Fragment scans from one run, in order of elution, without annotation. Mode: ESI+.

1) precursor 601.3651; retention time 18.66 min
             m/z (Th)    Relative intensity
              83.0486                     5
             145.1209                     5
             171.1357                     4
             173.1022                     6
             215.1278                     3
             342.8837                     3
             343.1724                     4
             418.2308                     7
             422.8727                     4
             448.6917                     4
             577.8123                     7
             577.9391                     6
             582.2962                     4
             601.3652                   100

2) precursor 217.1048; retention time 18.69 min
             m/z (Th)    Relative intensity
              70.0644                    17
              80.9461                    23
              82.9432                    50
              93.0687                    38
             107.0728                    49
             107.1189                     2
             112.9572                    40
             112.9991                     4
             117.0686                    19
             117.9581                    26
             117.9781                     4
             118.0044                     2
             120.0778                    10
             217.1050                   100

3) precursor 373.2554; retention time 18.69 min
             m/z (Th)    Relative intensity
             141.0013                    10
             141.0713                     6
             176.0791                     9
             226.2139                     8
             236.8297                     9
             275.1011                     9
             316.8740                     9
             317.1458                    10
             317.2025                     9
             319.9999                    14
             320.0446                     6
             343.2225                    12
             357.8361                    14
             373.2548                   100

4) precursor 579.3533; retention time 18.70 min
             m/z (Th)    Relative intensity
              80.0236                     8
             163.1046                     9
             221.1081                     6
             259.1679                     5
             322.2030                     6
             324.8813                     5
             339.2182                     7
             386.2446                     5
             410.7548                     5
             447.2663                     6
             513.9091                     5
             526.8222                     5
             557.9117                     5
             579.3513                   100

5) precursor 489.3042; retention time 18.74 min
             m/z (Th)    Relative intensity
              89.0584                     8
             105.1092                     4
             158.9643                     6
             171.1388                     6
             177.1096                     3
             194.1206                     4
             216.9217                     3
             217.1173                     4
             371.2183                     3
             439.2205                     3
             440.7525                     3
             447.2520                     5
             461.7736                     5
             489.3020                   100

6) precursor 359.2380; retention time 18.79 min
             m/z (Th)    Relative intensity
              82.9427                     8
             117.0548                    10
             227.2532                     9
             240.2341                    25
             240.2728                     3
             299.1126                    19
             303.1927                    10
             312.2828                     8
             324.3638                    46
             326.2369                    11
             329.1170                    21
             329.2105                    24
             329.3827                     3
             359.2390                   100

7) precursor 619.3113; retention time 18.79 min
             m/z (Th)    Relative intensity
              73.0644                     4
              96.9187                     5
             117.0928                     4
             133.0899                     5
             161.0768                     4
             233.1304                     4
             233.1507                     5
             288.9176                     5
             356.9171                     3
             417.3457                     6
             585.9845                     5
             586.3593                    10
             599.6821                     6
             619.3108                   100

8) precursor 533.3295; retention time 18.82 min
             m/z (Th)    Relative intensity
              80.9464                     2
              89.0590                     2
             123.0385                     2
             133.0849                     5
             165.0993                     3
             180.0594                     2
             199.0949                     2
             331.1828                     2
             405.2958                     1
             447.7549                     2
             491.2793                     1
             505.7891                     2
             511.6250                     3
             533.3291                   100

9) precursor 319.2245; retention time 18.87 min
             m/z (Th)    Relative intensity
              86.0181                    20
              87.0413                    45
              90.0134                     6
              93.0695                    27
             109.0982                    29
             109.1411                     3
             145.0442                     6
             153.0628                    22
             153.0886                     3
             197.1145                    23
             221.1181                    50
             233.0726                     8
             297.9467                     5
             319.2225                   100

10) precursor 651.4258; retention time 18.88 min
             m/z (Th)    Relative intensity
              73.0637                     4
             213.1529                     8
             305.2036                     3
             311.1526                     6
             312.8971                     7
             418.3422                     7
             446.8185                     4
             495.9561                     5
             534.7937                    10
             543.2548                     6
             550.0942                     4
             573.8369                    10
             623.3678                     6
             651.4266                   100

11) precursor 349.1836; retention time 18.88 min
             m/z (Th)    Relative intensity
              71.0868                     5
              80.9473                    22
              82.9450                    11
              97.0621                    12
             133.0983                     3
             139.0342                     8
             139.9076                     6
             151.0891                    13
             165.0886                     7
             219.1402                     5
             233.1837                    10
             281.2026                    11
             317.1245                     7
             349.1832                   100

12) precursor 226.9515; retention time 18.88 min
             m/z (Th)    Relative intensity
              71.0490                    13
              83.0105                    18
              83.0256                     4
              90.9766                   100
              91.0164                     4
             101.9645                    17
             197.0257                     7

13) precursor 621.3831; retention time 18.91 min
             m/z (Th)    Relative intensity
             147.0419                     2
             160.1205                     3
             180.0909                     5
             343.2100                     2
             363.1924                     2
             365.8275                     2
             384.2390                     3
             387.1172                     2
             407.2381                     3
             421.5074                     2
             559.6221                     2
             579.3320                     3
             604.3370                     2
             621.3831                   100

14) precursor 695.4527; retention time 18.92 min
             m/z (Th)    Relative intensity
             111.0386                     6
             288.9185                    10
             354.8919                     7
             374.9036                     2
             450.6599                     5
             517.2652                     3
             523.3156                     5
             555.0306                     2
             566.8456                     6
             627.9948                     2
             631.1196                     2
             637.4534                     2
             672.7272                     3
             695.4534                   100

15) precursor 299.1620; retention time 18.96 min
             m/z (Th)    Relative intensity
              82.9428                    12
              89.0587                    58
             101.1245                     5
             150.9437                    26
             256.2617                    23
             271.1328                    24
             271.1654                     3
             280.9814                     3
             282.9998                    11
             283.0885                     4
             283.1941                    17
             299.1599                   100

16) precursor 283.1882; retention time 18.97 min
             m/z (Th)    Relative intensity
              76.9972                    53
              89.0581                   100
              89.0850                    13
              90.9760                    11
             134.8561                    27
             134.8680                    18
             135.1137                    76
             138.0500                    77
             141.1254                    75
             183.0993                    61
             194.9166                    48
             211.2596                    11
             236.9878                    62
             237.0229                    11

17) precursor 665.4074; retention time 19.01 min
             m/z (Th)    Relative intensity
              89.0601                     2
             186.1048                     3
             322.8912                     1
             337.1654                     1
             351.1791                     3
             462.8627                     3
             495.8116                     1
             559.3823                     2
             589.3927                     1
             590.6193                     2
             621.1531                     1
             630.8844                     2
             637.8054                     4
             665.4064                   100

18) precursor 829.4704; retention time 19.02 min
             m/z (Th)    Relative intensity
             109.0252                     1
             412.8525                     1
             417.2204                     4
             418.1528                     1
             418.2322                     1
             422.0744                     1
             430.9112                     1
             431.9131                     1
             434.2202                     1
             627.7634                     1
             773.4085                     1
             774.4059                     1
             829.4699                   100

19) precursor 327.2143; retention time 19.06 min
             m/z (Th)    Relative intensity
              66.8979                     1
              82.9449                     6
             109.0975                     1
             129.9868                     3
             171.1142                     3
             186.2231                     7
             186.9100                     1
             188.0138                     1
             188.2325                     1
             215.1406                     2
             287.1967                     5
             310.3165                     4
             312.9399                     1
             327.2137                   100

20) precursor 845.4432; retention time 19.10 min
             m/z (Th)    Relative intensity
             191.1254                     5
             226.9524                     4
             369.0360                     2
             450.1954                     3
             460.1748                     2
             504.8293                     2
             539.3011                     3
             550.7567                     3
             575.1265                     2
             691.9341                     3
             706.4329                     2
             798.7759                     3
             812.4417                     2
             845.4429                   100

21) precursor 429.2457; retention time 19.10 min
             m/z (Th)    Relative intensity
              89.0591                     7
              90.9759                    39
             141.0246                     6
             158.9605                    10
             226.9509                    12
             275.1062                     5
             282.2778                     9
             342.1692                     6
             346.2393                     5
             352.7161                     5
             385.2162                     5
             388.2272                     7
             418.7362                     4
             429.2485                   100

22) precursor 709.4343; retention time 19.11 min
             m/z (Th)    Relative intensity
             158.9659                     9
             284.8883                     6
             294.9322                     3
             349.1516                     4
             369.9180                     3
             389.8694                     4
             412.8504                     3
             474.7627                     4
             478.2417                     5
             555.6894                     5
             597.7409                     4
             678.8251                     6
             682.8528                     7
             709.4323                   100

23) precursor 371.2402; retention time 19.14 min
             m/z (Th)    Relative intensity
              62.9807                     3
              82.9437                     1
              90.9758                     4
              97.1000                     2
             268.2630                    33
             269.2649                     4
             283.2609                     4
             284.2634                     6
             286.8538                     1
             371.2409                   100

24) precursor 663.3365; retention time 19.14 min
             m/z (Th)    Relative intensity
              89.0584                     6
             101.0959                     6
             161.1138                     7
             177.1099                     4
             194.1039                     4
             216.9162                     6
             238.1452                     5
             407.6728                     5
             600.3149                     5
             629.3847                     5
             630.3887                    15
             641.0614                     7
             641.9927                     5
             663.3381                   100

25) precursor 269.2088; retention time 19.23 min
             m/z (Th)    Relative intensity
              70.0630                    22
              84.9594                    51
              84.9827                     7
              85.0637                    27
             100.9900                    40
             101.0291                     3
             102.0895                    41
             102.1336                     3
             109.1011                     3
             129.0499                    27
             138.0259                    37
             156.8890                    34
             269.2079                   100

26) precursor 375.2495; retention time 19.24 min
             m/z (Th)    Relative intensity
              81.0681                    17
              90.9768                    13
             103.0923                    13
             116.0514                    30
             125.0960                    22
             165.1254                    20
             166.9556                    13
             170.1487                    15
             184.8884                    18
             227.1020                    23
             275.1595                    14
             344.2309                    14
             346.2032                    14
             375.2496                   100

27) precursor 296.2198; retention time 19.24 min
             m/z (Th)    Relative intensity
              67.0531                     9
              74.0962                    18
              77.0358                    18
              90.9766                    18
             110.0329                    19
             121.1036                    19
             164.0665                    13
             167.0131                    20
             176.1212                    17
             195.0820                     6
             212.8300                     7
             252.1635                    22
             261.2205                     8
             296.2193                   100

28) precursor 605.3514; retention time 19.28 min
             m/z (Th)    Relative intensity
              87.0432                     2
             111.0407                     2
             170.0853                     2
             188.0983                     2
             356.9782                     2
             407.1877                     2
             481.2480                     2
             499.2773                     2
             570.8486                     2
             571.3500                     2
             584.0106                     6
             586.9850                     2
             595.5309                     3
             605.3504                   100

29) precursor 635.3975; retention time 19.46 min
             m/z (Th)    Relative intensity
             635.3973                   100

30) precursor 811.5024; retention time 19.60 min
             m/z (Th)    Relative intensity
              90.9773                     1
             127.8756                     1
             407.3108                     2
             483.1213                     1
             541.8890                     1
             569.7902                     2
             695.0892                     1
             700.6427                     1
             732.5015                     2
             765.4610                     1
             776.9468                     2
             777.4620                     1
             791.4468                     1
             811.5007                   100

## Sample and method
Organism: Homo sapiens
Mass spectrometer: 6540 Q-TOF LC/MS
Preparation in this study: Intracellular metabolites extracted with cold acetonitrile/water and methanol:ACN:water; HSS T3 C18 reversed-phase UPLC, Agilent 6540 Q-TOF, positive mode, data-dependent MS/MS.
Material: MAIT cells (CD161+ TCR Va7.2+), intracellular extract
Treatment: IL-12/IL-18 plus anti-CD3/CD28
Time: 16 h
Data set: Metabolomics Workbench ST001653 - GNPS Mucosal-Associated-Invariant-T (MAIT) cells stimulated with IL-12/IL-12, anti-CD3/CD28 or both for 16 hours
